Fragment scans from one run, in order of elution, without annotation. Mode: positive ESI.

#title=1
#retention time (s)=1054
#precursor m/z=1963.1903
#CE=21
│ M/Z │ intensity (%) │
│ 199.9054 │ 81.7 │
│ 463.4988 │ 85.8 │
│ 612.6202 │ 97.9 │
│ 637.0357 │ 87.9 │
│ 718.3820 │ 86.8 │
│ 758.1246 │ 97.4 │
│ 793.1544 │ 100.0 │
│ 1177.0422 │ 94.0 │
│ 1289.7700 │ 90.5 │
│ 1353.1346 │ 89.0 │
│ 1483.7621 │ 96.4 │
$$$$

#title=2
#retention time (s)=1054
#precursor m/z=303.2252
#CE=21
│ M/Z │ intensity (%) │
│ 52.7120 │ 90.3 │
│ 57.2619 │ 97.6 │
│ 62.3633 │ 89.9 │
│ 65.6483 │ 88.9 │
│ 91.3829 │ 100.0 │
│ 103.1528 │ 99.7 │
│ 124.5214 │ 91.4 │
│ 289.2069 │ 87.7 │
$$$$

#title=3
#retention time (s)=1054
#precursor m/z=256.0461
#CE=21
│ M/Z │ intensity (%) │
│ 88.0757 │ 8.5 │
│ 125.1074 │ 10.7 │
│ 194.0094 │ 68.8 │
│ 256.0462 │ 100.0 │
$$$$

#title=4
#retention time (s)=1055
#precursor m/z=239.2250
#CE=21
│ M/Z │ intensity (%) │
│ 88.0256 │ 6.6 │
│ 89.8755 │ 7.5 │
│ 102.1277 │ 100.0 │
$$$$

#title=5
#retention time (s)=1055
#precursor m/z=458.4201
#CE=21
│ M/Z │ intensity (%) │
│ 68.9814 │ 97.8 │
│ 122.1320 │ 100.0 │
│ 123.8573 │ 92.8 │
│ 153.0039 │ 90.8 │
│ 272.1838 │ 91.6 │
│ 338.3807 │ 89.5 │
$$$$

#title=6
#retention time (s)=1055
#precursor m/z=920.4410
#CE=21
│ M/Z │ intensity (%) │
│ 116.8787 │ 89.2 │
│ 245.8460 │ 79.8 │
│ 260.2946 │ 82.1 │
│ 350.3286 │ 89.7 │
│ 500.1445 │ 96.3 │
│ 908.3304 │ 100.0 │
$$$$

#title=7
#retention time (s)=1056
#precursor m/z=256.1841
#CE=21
│ M/Z │ intensity (%) │
│ 125.1072 │ 0.8 │
│ 194.0093 │ 4.6 │
│ 256.1842 │ 100.0 │
$$$$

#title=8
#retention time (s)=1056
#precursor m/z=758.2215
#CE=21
│ M/Z │ intensity (%) │
│ 149.0450 │ 8.3 │
│ 221.0843 │ 6.7 │
│ 225.0428 │ 6.3 │
│ 239.0949 │ 5.7 │
│ 281.0512 │ 11.1 │
│ 299.0616 │ 29.5 │
│ 334.2033 │ 3.1 │
│ 341.0179 │ 7.7 │
│ 355.0699 │ 13.6 │
│ 359.0288 │ 17.6 │
│ 415.0361 │ 12.7 │
│ 429.0884 │ 10.8 │
│ 503.1081 │ 10.3 │
│ 758.2206 │ 100.0 │
$$$$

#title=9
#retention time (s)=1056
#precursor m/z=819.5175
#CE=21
│ M/Z │ intensity (%) │
│ 101.8609 │ 79.4 │
│ 140.8763 │ 57.3 │
│ 156.1380 │ 56.2 │
│ 156.1750 │ 100.0 │
│ 220.8149 │ 54.3 │
│ 246.0706 │ 55.8 │
│ 386.4030 │ 59.8 │
│ 420.8183 │ 70.6 │
$$$$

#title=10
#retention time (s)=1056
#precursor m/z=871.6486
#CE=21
│ M/Z │ intensity (%) │
│ 93.0694 │ 8.8 │
│ 123.1130 │ 9.5 │
│ 158.0637 │ 9.3 │
│ 166.9484 │ 8.2 │
│ 198.9286 │ 9.0 │
│ 200.0341 │ 11.5 │
│ 209.2012 │ 100.0 │
│ 275.7822 │ 8.7 │
│ 326.9974 │ 8.5 │
$$$$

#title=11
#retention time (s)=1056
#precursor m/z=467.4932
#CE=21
│ M/Z │ intensity (%) │
│ 74.0965 │ 100.0 │
│ 108.9120 │ 64.9 │
│ 117.9133 │ 47.3 │
│ 118.1151 │ 50.3 │
│ 142.8442 │ 48.9 │
│ 154.0373 │ 51.1 │
│ 188.0098 │ 48.7 │
│ 275.7099 │ 56.0 │
│ 327.9216 │ 50.5 │
│ 338.4211 │ 50.4 │
│ 408.7875 │ 100.0 │
│ 426.7962 │ 56.2 │
$$$$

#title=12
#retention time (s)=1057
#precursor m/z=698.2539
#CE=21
│ M/Z │ intensity (%) │
│ 102.1278 │ 31.5 │
│ 138.9686 │ 20.2 │
│ 149.0443 │ 23.8 │
│ 221.0846 │ 37.3 │
│ 223.7499 │ 20.5 │
│ 225.0438 │ 26.7 │
│ 239.0955 │ 38.7 │
│ 295.1030 │ 31.6 │
│ 369.1228 │ 23.2 │
│ 454.5061 │ 19.6 │
│ 488.3768 │ 21.5 │
│ 536.3615 │ 18.8 │
│ 698.2596 │ 100.0 │
$$$$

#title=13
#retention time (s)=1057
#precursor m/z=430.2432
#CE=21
│ M/Z │ intensity (%) │
│ 50.9569 │ 8.8 │
│ 60.0808 │ 26.6 │
│ 64.9775 │ 15.8 │
│ 98.9842 │ 8.9 │
│ 158.9641 │ 100.0 │
│ 200.0942 │ 8.4 │
│ 329.1204 │ 7.8 │
│ 355.6829 │ 9.5 │
│ 430.2422 │ 79.6 │
$$$$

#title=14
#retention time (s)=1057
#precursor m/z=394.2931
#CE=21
│ M/Z │ intensity (%) │
│ 86.0693 │ 25.0 │
│ 117.9856 │ 24.4 │
│ 140.8270 │ 31.4 │
│ 151.0286 │ 32.8 │
│ 159.0005 │ 28.5 │
│ 176.1115 │ 28.0 │
│ 209.1172 │ 100.0 │
│ 312.3208 │ 26.4 │
│ 386.2752 │ 25.4 │
│ 394.2975 │ 63.3 │
$$$$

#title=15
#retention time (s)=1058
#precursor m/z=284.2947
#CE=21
│ M/Z │ intensity (%) │
│ 284.0559 │ 1.2 │
│ 284.2946 │ 100.0 │
$$$$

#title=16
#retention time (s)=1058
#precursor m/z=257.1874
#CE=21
│ M/Z │ intensity (%) │
│ 56.0737 │ 0.8 │
│ 77.0513 │ 0.9 │
│ 93.1013 │ 0.8 │
│ 194.0098 │ 1.4 │
│ 195.0124 │ 3.0 │
│ 196.0046 │ 1.2 │
│ 257.1875 │ 100.0 │
$$$$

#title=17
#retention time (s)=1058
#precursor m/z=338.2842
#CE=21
│ M/Z │ intensity (%) │
│ 256.2634 │ 67.3 │
│ 294.3459 │ 4.9 │
│ 303.3036 │ 11.0 │
│ 321.3152 │ 13.6 │
│ 338.2861 │ 100.0 │
$$$$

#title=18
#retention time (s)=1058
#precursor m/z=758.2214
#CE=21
│ M/Z │ intensity (%) │
│ 114.0410 │ 40.4 │
│ 161.7974 │ 38.7 │
│ 184.0733 │ 100.0 │
│ 245.9803 │ 41.2 │
│ 246.8952 │ 37.6 │
│ 281.0518 │ 46.4 │
│ 299.0629 │ 92.9 │
│ 301.0608 │ 57.4 │
│ 722.5479 │ 42.7 │
$$$$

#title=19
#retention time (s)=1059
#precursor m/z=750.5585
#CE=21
│ M/Z │ intensity (%) │
│ 88.1120 │ 100.0 │
│ 750.5581 │ 57.5 │
$$$$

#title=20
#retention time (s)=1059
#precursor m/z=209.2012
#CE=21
│ M/Z │ intensity (%) │
│ 149.0233 │ 4.4 │
│ 167.0336 │ 0.7 │
│ 209.2010 │ 100.0 │
$$$$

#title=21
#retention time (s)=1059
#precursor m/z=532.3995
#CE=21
│ M/Z │ intensity (%) │
│ 142.1230 │ 100.0 │
│ 267.1879 │ 22.2 │
│ 325.7061 │ 22.0 │
│ 340.2137 │ 22.9 │
│ 529.1885 │ 23.9 │
$$$$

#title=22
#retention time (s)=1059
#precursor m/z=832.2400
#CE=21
│ M/Z │ intensity (%) │
│ 117.0957 │ 6.3 │
│ 149.0452 │ 5.4 │
│ 170.1541 │ 6.9 │
│ 221.0844 │ 11.0 │
│ 230.2772 │ 5.5 │
│ 239.0944 │ 7.7 │
│ 263.1606 │ 6.5 │
│ 281.0512 │ 10.1 │
│ 299.0621 │ 18.7 │
│ 355.0701 │ 53.7 │
│ 359.0283 │ 6.8 │
│ 415.0356 │ 8.3 │
│ 429.0876 │ 7.2 │
│ 832.2385 │ 100.0 │
$$$$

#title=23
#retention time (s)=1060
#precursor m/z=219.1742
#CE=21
│ M/Z │ intensity (%) │
│ 63.9444 │ 2.1 │
│ 106.1205 │ 2.7 │
│ 202.0897 │ 2.7 │
│ 219.1742 │ 100.0 │
$$$$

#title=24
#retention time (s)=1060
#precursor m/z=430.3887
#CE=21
│ M/Z │ intensity (%) │
│ 50.0603 │ 6.6 │
│ 53.0592 │ 5.3 │
│ 56.9434 │ 5.9 │
│ 60.0808 │ 15.8 │
│ 64.9775 │ 16.2 │
│ 66.0264 │ 5.3 │
│ 158.9639 │ 100.0 │
│ 194.9565 │ 5.5 │
│ 254.0575 │ 6.0 │
│ 263.2625 │ 6.3 │
│ 302.8718 │ 5.7 │
│ 360.0279 │ 10.5 │
│ 430.3883 │ 13.3 │
$$$$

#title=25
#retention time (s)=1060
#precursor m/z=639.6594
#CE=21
│ M/Z │ intensity (%) │
│ 77.9575 │ 11.8 │
│ 102.1276 │ 100.0 │
│ 103.1310 │ 28.3 │
│ 215.2699 │ 12.5 │
│ 216.7870 │ 13.2 │
│ 481.1314 │ 13.0 │
│ 630.5349 │ 12.6 │
│ 639.6574 │ 33.0 │
$$$$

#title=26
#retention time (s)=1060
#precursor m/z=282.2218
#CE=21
│ M/Z │ intensity (%) │
│ 59.9319 │ 3.7 │
│ 199.1618 │ 4.3 │
│ 202.0898 │ 6.9 │
│ 209.7585 │ 4.2 │
│ 244.7847 │ 4.0 │
│ 282.2217 │ 100.0 │
$$$$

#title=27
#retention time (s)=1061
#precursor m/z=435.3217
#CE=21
│ M/Z │ intensity (%) │
│ 51.1029 │ 19.3 │
│ 61.4275 │ 17.1 │
│ 63.7646 │ 17.5 │
│ 77.8162 │ 19.1 │
│ 130.7023 │ 18.0 │
│ 313.2441 │ 18.8 │
│ 435.3272 │ 100.0 │
$$$$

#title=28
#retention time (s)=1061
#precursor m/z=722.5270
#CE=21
│ M/Z │ intensity (%) │
│ 82.8840 │ 2.0 │
│ 90.1068 │ 2.2 │
│ 93.1126 │ 2.2 │
│ 140.8421 │ 2.2 │
│ 214.7762 │ 1.9 │
│ 273.2012 │ 2.4 │
│ 276.3175 │ 2.3 │
│ 495.2664 │ 10.0 │
│ 551.3292 │ 20.8 │
│ 607.3912 │ 29.4 │
│ 663.4534 │ 30.6 │
│ 722.5272 │ 100.0 │
$$$$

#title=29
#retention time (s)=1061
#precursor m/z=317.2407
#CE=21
│ M/Z │ intensity (%) │
│ 63.0456 │ 8.6 │
│ 68.9030 │ 9.8 │
│ 102.1277 │ 100.0 │
│ 223.8663 │ 9.3 │
│ 300.7748 │ 10.6 │
$$$$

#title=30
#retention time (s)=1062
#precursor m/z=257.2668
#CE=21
│ M/Z │ intensity (%) │
│ 67.9192 │ 0.7 │
│ 83.9068 │ 0.9 │
│ 125.1077 │ 1.0 │
│ 194.0099 │ 0.9 │
│ 195.0126 │ 3.4 │
│ 196.0044 │ 1.6 │
│ 257.2668 │ 100.0 │
$$$$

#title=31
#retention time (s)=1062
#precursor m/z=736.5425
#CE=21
│ M/Z │ intensity (%) │
│ 136.8899 │ 3.2 │
│ 145.1637 │ 2.7 │
│ 298.8299 │ 2.9 │
│ 466.2484 │ 2.9 │
│ 495.2663 │ 3.3 │
│ 551.3286 │ 9.1 │
│ 607.3881 │ 13.1 │
│ 663.4500 │ 16.1 │
│ 736.5425 │ 100.0 │
$$$$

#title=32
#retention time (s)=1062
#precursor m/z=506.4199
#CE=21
│ M/Z │ intensity (%) │
│ 116.1069 │ 100.0 │
│ 210.1456 │ 69.0 │
│ 223.8564 │ 46.9 │
│ 472.0042 │ 57.7 │
$$$$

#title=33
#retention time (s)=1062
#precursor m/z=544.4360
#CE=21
│ M/Z │ intensity (%) │
│ 154.1592 │ 100.0 │
│ 418.6620 │ 72.6 │
$$$$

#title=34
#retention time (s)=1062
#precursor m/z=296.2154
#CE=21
│ M/Z │ intensity (%) │
│ 125.1073 │ 20.5 │
│ 207.1855 │ 43.1 │
│ 296.2155 │ 100.0 │
$$$$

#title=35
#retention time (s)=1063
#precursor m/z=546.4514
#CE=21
│ M/Z │ intensity (%) │
│ 156.1385 │ 100.0 │
│ 201.0702 │ 36.4 │
│ 265.8327 │ 33.4 │
│ 392.9696 │ 29.6 │
$$$$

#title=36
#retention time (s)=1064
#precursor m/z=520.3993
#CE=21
│ M/Z │ intensity (%) │
│ 59.9926 │ 45.1 │
│ 60.9886 │ 47.1 │
│ 61.9395 │ 48.3 │
│ 67.9195 │ 44.2 │
│ 102.1280 │ 100.0 │
│ 118.0840 │ 45.8 │
│ 235.9082 │ 41.7 │
│ 326.9330 │ 47.0 │
$$$$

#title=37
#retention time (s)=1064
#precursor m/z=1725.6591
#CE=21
│ M/Z │ intensity (%) │
│ 178.4382 │ 55.1 │
│ 253.6108 │ 53.7 │
│ 356.4260 │ 61.3 │
│ 818.2414 │ 57.8 │
│ 1113.2150 │ 58.9 │
│ 1119.5173 │ 100.0 │
$$$$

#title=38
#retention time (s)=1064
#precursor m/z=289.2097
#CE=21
│ M/Z │ intensity (%) │
│ 50.1211 │ 9.7 │
│ 67.9599 │ 10.3 │
│ 74.1902 │ 11.2 │
│ 77.2688 │ 9.9 │
│ 88.1120 │ 100.0 │
│ 98.5750 │ 9.9 │
│ 113.2490 │ 9.2 │
│ 116.3276 │ 9.6 │
│ 129.3567 │ 9.2 │
│ 152.5027 │ 8.6 │
$$$$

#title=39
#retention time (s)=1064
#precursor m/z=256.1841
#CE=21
│ M/Z │ intensity (%) │
│ 125.1073 │ 0.8 │
│ 157.0792 │ 0.6 │
│ 194.0092 │ 5.1 │
│ 256.1840 │ 100.0 │
$$$$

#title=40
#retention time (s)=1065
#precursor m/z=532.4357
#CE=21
│ M/Z │ intensity (%) │
│ 59.7921 │ 18.5 │
│ 67.6705 │ 19.8 │
│ 67.7243 │ 17.7 │
│ 72.6717 │ 20.1 │
│ 73.7650 │ 18.6 │
│ 81.5096 │ 18.1 │
│ 91.7843 │ 16.1 │
│ 114.5707 │ 17.9 │
│ 128.9662 │ 18.7 │
│ 142.1227 │ 100.0 │
│ 211.6781 │ 21.0 │
│ 274.5961 │ 19.8 │
│ 308.9999 │ 18.1 │
$$$$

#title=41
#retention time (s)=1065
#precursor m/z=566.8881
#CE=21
│ M/Z │ intensity (%) │
│ 100.9516 │ 32.1 │
│ 282.2793 │ 53.4 │
│ 282.2978 │ 65.5 │
│ 283.2827 │ 44.4 │
│ 299.3062 │ 100.0 │
│ 300.3084 │ 56.7 │
│ 310.3297 │ 40.6 │
│ 311.3136 │ 93.2 │
│ 322.8167 │ 33.5 │
│ 327.3351 │ 40.6 │
│ 328.3388 │ 47.9 │
│ 460.7691 │ 38.3 │
$$$$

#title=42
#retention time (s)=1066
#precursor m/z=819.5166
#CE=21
│ M/Z │ intensity (%) │
│ 140.1753 │ 34.3 │
│ 154.8598 │ 35.6 │
│ 156.1746 │ 100.0 │
│ 321.9930 │ 34.6 │
│ 338.3693 │ 38.1 │
│ 511.5923 │ 43.0 │
│ 688.7747 │ 39.7 │
│ 803.1301 │ 41.6 │
$$$$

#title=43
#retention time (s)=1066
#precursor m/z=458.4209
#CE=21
│ M/Z │ intensity (%) │
│ 160.1327 │ 100.0 │
│ 327.2141 │ 86.5 │
│ 334.3936 │ 85.5 │
│ 342.4068 │ 95.8 │
│ 372.9046 │ 81.8 │
$$$$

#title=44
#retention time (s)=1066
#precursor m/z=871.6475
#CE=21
│ M/Z │ intensity (%) │
│ 94.0534 │ 10.1 │
│ 114.0170 │ 9.8 │
│ 209.2012 │ 100.0 │
│ 245.0291 │ 9.7 │
│ 812.4839 │ 9.9 │
$$$$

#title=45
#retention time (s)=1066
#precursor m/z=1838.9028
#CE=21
│ M/Z │ intensity (%) │
│ 153.5863 │ 85.6 │
│ 163.0804 │ 97.9 │
│ 171.1791 │ 73.5 │
│ 201.9953 │ 77.6 │
│ 228.8110 │ 72.2 │
│ 285.4045 │ 100.0 │
│ 324.6761 │ 86.5 │
│ 610.8710 │ 96.2 │
│ 703.1458 │ 89.5 │
│ 801.2369 │ 96.6 │
│ 1234.5394 │ 98.8 │
$$$$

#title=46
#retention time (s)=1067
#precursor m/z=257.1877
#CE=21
│ M/Z │ intensity (%) │
│ 107.9880 │ 0.9 │
│ 117.8858 │ 0.8 │
│ 140.8986 │ 0.8 │
│ 166.1312 │ 1.0 │
│ 195.0125 │ 1.7 │
│ 196.0051 │ 1.5 │
│ 257.1876 │ 100.0 │
$$$$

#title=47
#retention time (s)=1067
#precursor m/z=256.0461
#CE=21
│ M/Z │ intensity (%) │
│ 174.1058 │ 6.8 │
│ 194.0093 │ 56.3 │
│ 256.0460 │ 100.0 │
$$$$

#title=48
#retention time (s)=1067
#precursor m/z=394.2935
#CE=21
│ M/Z │ intensity (%) │
│ 71.0857 │ 48.3 │
│ 75.9905 │ 33.7 │
│ 106.1461 │ 34.0 │
│ 149.0235 │ 62.9 │
│ 151.0275 │ 41.9 │
│ 179.1275 │ 33.9 │
│ 209.1173 │ 100.0 │
│ 394.2979 │ 43.9 │
$$$$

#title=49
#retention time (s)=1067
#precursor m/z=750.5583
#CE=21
│ M/Z │ intensity (%) │
│ 88.1120 │ 100.0 │
│ 750.5579 │ 52.3 │
$$$$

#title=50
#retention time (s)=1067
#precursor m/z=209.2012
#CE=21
│ M/Z │ intensity (%) │
│ 149.0233 │ 4.6 │
│ 167.0339 │ 0.7 │
│ 209.2011 │ 100.0 │
$$$$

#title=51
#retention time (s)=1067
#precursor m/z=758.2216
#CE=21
│ M/Z │ intensity (%) │
│ 149.0450 │ 7.4 │
│ 167.0556 │ 3.4 │
│ 221.0844 │ 7.4 │
│ 239.0956 │ 4.0 │
│ 281.0516 │ 16.9 │
│ 299.0615 │ 25.0 │
│ 341.0176 │ 6.6 │
│ 355.0695 │ 10.6 │
│ 359.0284 │ 12.4 │
│ 415.0362 │ 10.9 │
│ 429.0881 │ 14.6 │
│ 503.1073 │ 13.3 │
│ 656.7594 │ 3.1 │
│ 758.2211 │ 100.0 │
$$$$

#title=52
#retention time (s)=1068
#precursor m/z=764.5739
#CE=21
│ M/Z │ intensity (%) │
│ 102.1276 │ 100.0 │
│ 764.5735 │ 36.3 │
$$$$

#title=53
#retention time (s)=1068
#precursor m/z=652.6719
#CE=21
│ M/Z │ intensity (%) │
│ 71.0531 │ 6.5 │
│ 77.9336 │ 7.8 │
│ 88.1120 │ 100.0 │
│ 162.0722 │ 7.6 │
│ 190.8182 │ 7.1 │
│ 197.8063 │ 6.6 │
│ 278.8879 │ 7.1 │
│ 473.7335 │ 7.3 │
│ 477.6652 │ 6.5 │
│ 528.4678 │ 6.5 │
│ 540.2549 │ 7.1 │
│ 565.5646 │ 7.7 │
│ 625.1636 │ 8.9 │
│ 652.6709 │ 35.4 │
$$$$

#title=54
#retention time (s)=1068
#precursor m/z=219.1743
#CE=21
│ M/Z │ intensity (%) │
│ 179.8695 │ 1.6 │
│ 200.9191 │ 1.8 │
│ 202.0897 │ 2.9 │
│ 219.1742 │ 100.0 │
$$$$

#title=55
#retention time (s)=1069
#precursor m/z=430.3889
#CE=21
│ M/Z │ intensity (%) │
│ 57.0009 │ 7.1 │
│ 60.0809 │ 29.1 │
│ 64.9774 │ 16.4 │
│ 98.9845 │ 10.7 │
│ 158.9639 │ 100.0 │
│ 430.3854 │ 10.4 │
$$$$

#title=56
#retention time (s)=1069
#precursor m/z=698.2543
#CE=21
│ M/Z │ intensity (%) │
│ 134.9093 │ 26.2 │
│ 157.9660 │ 36.8 │
│ 210.1328 │ 32.6 │
│ 221.0842 │ 51.1 │
│ 225.0426 │ 50.9 │
│ 239.0950 │ 58.3 │
│ 295.1031 │ 44.9 │
│ 457.5356 │ 28.8 │
│ 531.7882 │ 32.3 │
│ 547.7108 │ 32.9 │
│ 698.2537 │ 100.0 │
$$$$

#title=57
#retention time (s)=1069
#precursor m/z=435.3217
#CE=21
│ M/Z │ intensity (%) │
│ 61.9057 │ 24.6 │
│ 82.9791 │ 30.2 │
│ 116.0603 │ 33.3 │
│ 138.8404 │ 26.0 │
│ 189.1616 │ 27.3 │
│ 418.2753 │ 27.2 │
│ 435.3241 │ 100.0 │
$$$$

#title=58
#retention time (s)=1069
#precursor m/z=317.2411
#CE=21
│ M/Z │ intensity (%) │
│ 68.9439 │ 8.2 │
│ 70.8979 │ 7.1 │
│ 70.9008 │ 7.6 │
│ 102.1277 │ 100.0 │
│ 216.9864 │ 9.3 │
$$$$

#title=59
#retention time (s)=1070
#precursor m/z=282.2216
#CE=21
│ M/Z │ intensity (%) │
│ 75.0813 │ 3.8 │
│ 79.9014 │ 4.1 │
│ 89.9750 │ 4.7 │
│ 282.2218 │ 100.0 │
$$$$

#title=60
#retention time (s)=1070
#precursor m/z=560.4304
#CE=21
│ M/Z │ intensity (%) │
│ 59.4560 │ 39.9 │
│ 62.8502 │ 34.8 │
│ 67.0876 │ 37.7 │
│ 70.3231 │ 33.9 │
│ 115.8543 │ 33.3 │
│ 121.2630 │ 35.4 │
│ 170.1542 │ 100.0 │
│ 174.2959 │ 34.0 │
│ 201.5701 │ 37.8 │
│ 268.6737 │ 37.8 │
│ 309.4007 │ 37.7 │
$$$$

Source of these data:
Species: Homo sapiens; human cytomegalovirus
Acquired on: Thermo Orbitrap Exploris 240
Treatment: HCMV infection with vehicle (water)
Time: 72 hours post infection
Method: positive mode, reversed phase C18
Material: cultured primary fibroblast cells
Strain: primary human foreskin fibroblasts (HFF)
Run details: dna synthesis inhibtor: H20 Time
Dataset: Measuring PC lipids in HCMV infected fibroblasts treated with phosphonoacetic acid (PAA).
